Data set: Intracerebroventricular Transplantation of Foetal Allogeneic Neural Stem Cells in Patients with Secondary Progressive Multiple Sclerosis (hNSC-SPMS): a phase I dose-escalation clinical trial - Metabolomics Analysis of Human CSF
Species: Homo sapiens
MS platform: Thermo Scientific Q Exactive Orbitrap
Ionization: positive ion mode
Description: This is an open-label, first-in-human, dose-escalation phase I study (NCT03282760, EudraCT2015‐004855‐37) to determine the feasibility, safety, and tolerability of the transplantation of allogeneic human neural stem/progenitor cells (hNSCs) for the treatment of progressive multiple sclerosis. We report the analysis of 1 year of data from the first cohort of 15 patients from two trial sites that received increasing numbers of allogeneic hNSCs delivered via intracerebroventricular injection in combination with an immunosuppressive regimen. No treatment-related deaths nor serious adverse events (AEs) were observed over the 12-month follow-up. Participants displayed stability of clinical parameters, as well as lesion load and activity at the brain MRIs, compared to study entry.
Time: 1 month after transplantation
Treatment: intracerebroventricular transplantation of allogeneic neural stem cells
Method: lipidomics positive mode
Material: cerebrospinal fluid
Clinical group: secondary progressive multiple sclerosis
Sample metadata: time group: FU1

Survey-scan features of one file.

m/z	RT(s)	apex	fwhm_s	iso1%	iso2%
337.0579	198	1.6e4	18	-	-
540.5355	199	7.8e4	8	-	-
199.0392	199	3.9e4	50	-	-
201.1085	199	2.1e4	43	-	-
266.1198	199	2.0e4	31	-	-
179.0478	199	2.0e4	39	-	-
219.0655	201	4.8e4	43	-	-
297.2426	201	1.7e4	48	-	-
579.5349	202	7.4e4	7	-	-
614.5720	202	6.4e4	8	-	-
263.0917	202	3.6e4	51	-	-
203.0341	202	2.5e4	40	-	-
303.0527	202	2.1e4	27	-	-
177.0184	202	1.8e4	27	-	-
568.5666	203	5.4e4	7	-	-
363.1568	203	4.1e4	69	-	-
601.4871	203	3.4e4	27	-	-
244.0607	203	2.9e4	48	-	-
221.0447	203	2.0e4	35	-	-
259.0968	203	1.7e4	38	-	-
656.5828	204	4.7e4	8	-	-
475.1644	204	4.4e4	43	-	-
738.5914	204	3.3e4	21	-	-
219.1270	204	3.1e4	43	-	-
279.1232	204	2.4e4	47	-	-
679.0139	204	1.8e4	48	-	-
220.0278	204	1.8e4	10	-	-
607.5661	206	5.5e4	8	-	-
642.6033	206	5.3e4	7	-	-
341.3053	206	3.3e4	51	-	-
522.1368	206	1.7e4	9	-	-
184.1333	206	1.4e4	9	-	-
647.4589	207	8.1e4	8	51	-
204.1164	207	3.2e4	13	-	-
176.0232	207	2.5e4	59	-	-
457.1537	207	1.8e4	30	-	-
260.9281	207	1.8e4	12	-	-
202.0676	207	1.6e4	21	-	-
684.6135	208	4.5e4	7	-	-
353.2667	208	1.8e4	29	-	-
1129.3167	210	4.2e4	9	94	-
185.1287	210	1.8e4	52	-	-
180.0453	210	1.6e4	7	-	-
381.1673	211	1.7e5	82	-	-
660.6141	211	1.2e5	16	51	17
433.0048	211	6.2e4	59	-	-
1204.3350	211	4.0e4	10	-	-
239.0758	211	3.4e4	27	-	-
665.5689	211	2.0e4	12	-	-
436.3420	211	1.8e4	12	-	-
271.2268	211	1.7e4	42	-	-
442.2284	212	5.1e4	68	-	-
490.2286	212	3.9e4	50	-	-
471.2145	212	3.7e4	70	-	-
1278.3547	212	2.8e4	9	-	-
685.6358	212	2.7e4	20	63	-
457.1367	212	1.9e4	31	-	-
727.6818	214	6.9e4	22	58	-
674.6298	214	4.5e4	16	52	-
255.1033	214	1.9e4	23	-	-
381.2976	214	1.8e4	22	-	-
423.2143	215	9.5e4	87	31	-
699.6502	215	3.2e4	12	-	-
657.6045	215	1.9e4	7	-	-
131.1625	215	1.3e4	9	-	-
441.2250	216	1.8e5	100	-	-
489.2251	216	1.0e5	98	-	-
336.3263	216	3.0e4	109	-	-
203.0628	216	2.8e4	43	-	-
710.9618	216	2.6e4	31	-	-
156.0422	216	1.9e4	23	-	-
768.7073	218	5.8e4	7	-	-
782.7235	218	5.3e4	7	-	-
531.2724	218	2.4e4	57	-	-
809.6667	218	1.5e4	7	-	-
423.1779	218	1.5e4	21	-	-
769.6742	219	1.3e5	17	66	30
796.7388	219	9.2e4	7	53	-
804.7108	219	5.4e4	13	63	43
964.7392	219	3.0e4	12	-	-
633.1913	219	1.6e4	13	-	-
208.1334	219	1.3e4	9	-	-
530.9820	220	8.8e4	53	-	-
448.9787	220	8.6e4	59	-	-
810.7544	220	7.5e4	7	57	-
515.0080	220	6.2e4	111	-	-
321.3154	220	4.9e4	90	-	-
822.7539	220	3.9e4	13	-	-
218.9434	220	3.6e4	56	-	-
612.9849	220	3.6e4	63	-	-
628.9588	220	3.3e4	98	-	-
382.9496	220	2.9e4	43	-	-
694.9878	220	2.4e4	46	-	-
644.9328	220	2.2e4	33	-	-
776.9909	220	1.8e4	25	-	-
302.9444	220	1.4e4	8	-	-
460.1282	220	1.3e4	20	-	-
284.9725	221	1.9e5	52	-	-
824.7701	221	9.9e4	7	53	-
300.9465	221	8.6e4	51	-	-
546.9560	221	6.5e4	52	-	-
202.9694	221	6.4e4	46	-	-
464.9528	221	6.4e4	51	-	-
226.1802	221	4.4e4	102	-	-
902.8162	221	4.4e4	12	-	-
562.9296	221	4.1e4	36	-	-
850.7853	221	4.0e4	7	-	-
366.9757	221	3.5e4	42	-	-
876.8003	221	3.5e4	7	-	-
316.9205	221	3.2e4	36	-	-
597.0110	221	3.0e4	57	-	-
136.9402	221	3.0e4	78	-	-
559.4940	221	2.6e4	50	-	-
480.9267	221	2.5e4	87	-	-
351.0017	221	2.5e4	57	-	-
453.2250	221	2.3e4	64	-	-
270.0018	221	1.4e4	12	-	-
372.3193	221	1.4e4	23	-	-
430.2439	221	1.3e4	25	-	-
968.7701	223	5.6e4	7	61	41
382.1708	223	4.1e4	59	-	-
838.7860	223	2.9e4	10	-	-
288.2534	223	1.8e4	69	-	-
852.8011	224	4.1e4	7	-	-
279.2320	225	1.5e4	48	-	-
452.3948	225	1.4e4	35	-	-
198.2047	227	1.1e5	93	-	-
483.2721	227	7.1e4	107	-	-
880.8327	227	2.8e4	9	-	-
227.0833	227	2.4e4	72	-	-
496.4210	227	1.7e4	16	-	-
264.0903	227	1.3e4	13	-	-
858.9937	227	1.2e4	12	-	-
937.8614	228	9.7e4	17	70	39
574.3167	228	6.0e4	83	-	-
252.1675	228	4.5e4	95	-	-
538.3167	228	2.5e4	83	-	-
570.1902	228	1.7e4	12	-	-
433.3314	228	1.6e4	13	-	-
431.2431	229	1.1e5	79	-	-
448.2696	229	9.1e4	83	-	-
972.8991	229	7.5e4	17	76	37
527.3200	229	6.9e4	91	-	-
394.1798	229	4.2e4	86	-	-
441.1897	229	2.1e4	70	-	-
457.1991	229	1.9e4	31	-	-
359.1857	229	1.7e4	31	-	-
575.1053	229	1.6e4	36	-	-
421.2499	229	1.5e4	44	-	-
297.2902	229	1.5e4	23	-	-
439.1885	229	1.4e4	20	-	-
472.2178	229	1.3e4	8	-	-
251.1280	231	6.5e4	102	-	-
1116.9967	231	2.5e4	12	86	-
467.2435	231	2.5e4	77	-	-
156.1021	231	1.2e4	7	-	-
556.4423	232	1.2e4	16	-	-
523.1886	234	1.5e4	35	-	-
231.0684	234	1.2e4	16	-	-
169.1336	236	1.0e4	12	-	-
436.2337	237	1.4e5	79	-	-
316.3212	237	4.0e4	47	-	-
661.3581	237	2.6e4	73	-	-
493.2588	237	2.4e4	82	-	-
590.4265	237	1.3e4	9	-	-
198.1489	237	1.2e4	9	-	-
523.0963	237	1.1e4	12	-	-
285.2982	238	1.4e5	86	-	-
450.2490	238	2.6e4	74	-	-
244.1908	238	1.8e4	68	-	-
142.1228	238	1.8e4	42	-	-
768.4113	238	1.7e4	31	-	-
449.1489	238	1.3e4	18	-	-
1285.1838	238	1.3e4	12	-	-
379.2021	238	1.3e4	21	-	-
401.1594	238	1.2e4	22	-	-
420.3188	238	1.2e4	21	-	-
438.2759	240	4.1e4	87	-	-
413.2324	240	3.5e4	87	-	-
720.4103	240	3.5e4	79	-	-
575.3201	240	2.5e4	77	-	-
762.4571	240	1.9e4	69	-	-
414.1854	240	1.7e4	31	-	-
647.4586	240	1.3e4	12	-	-
412.1886	241	5.0e4	56	-	-
716.3794	241	1.1e4	7	-	-
396.1752	242	1.5e4	30	-	-
322.3188	242	1.1e4	18	-	-
226.1438	244	1.0e4	13	-	-
239.2250	245	1.9e4	21	-	-
679.3672	246	1.6e4	53	-	-
329.1747	246	1.2e4	12	-	-
202.1802	248	2.1e4	40	-	-
764.1787	248	1.5e4	20	-	-
416.0367	248	1.2e4	21	-	-
357.1401	248	1.2e4	21	-	-
432.2471	249	2.6e4	56	-	-
156.1384	249	1.9e4	72	-	-
144.1384	249	1.5e4	23	-	-
154.1227	249	1.0e4	17	-	-
